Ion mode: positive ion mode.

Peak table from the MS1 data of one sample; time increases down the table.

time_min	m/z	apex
9.47	100.509	3.2e1
9.50	186.958	1.1e2
9.56	169.979	3.2e1
9.56	182.987	3.1e1
9.58	154.991	4.7e1
9.59	111.986	4.1e1
9.60	139.990	3.6e1
9.61	182.976	4.7e1
9.71	149.956	3.2e1
9.77	242.282	3.7e1
9.77	100.509	3.0e1
9.84	141.960	6.9e1
9.84	111.984	3.7e1
9.87	141.963	8.4e1
9.87	115.966	3.0e1
9.91	169.979	3.3e1
9.95	102.015	3.9e1
9.99	182.979	4.6e1
10.02	184.985	4.2e1
10.05	159.969	3.3e1
10.05	128.953	6.8e1
10.08	102.017	4.5e1
10.08	139.990	4.2e1
10.10	184.984	3.3e1
10.14	141.961	8.4e1
10.16	111.986	4.3e1
10.16	184.989	3.3e1
10.17	102.014	3.5e1
10.22	101.072	3.1e1
10.23	182.980	5.2e1
10.28	186.959	1.0e2
10.32	184.986	3.8e1
10.42	354.281	4.1e1
10.42	184.989	3.4e1
10.54	139.991	3.3e1
10.59	154.990	5.0e1
10.60	111.985	3.3e1
10.61	139.988	4.5e1
10.67	154.994	4.5e1
10.68	100.509	4.4e1
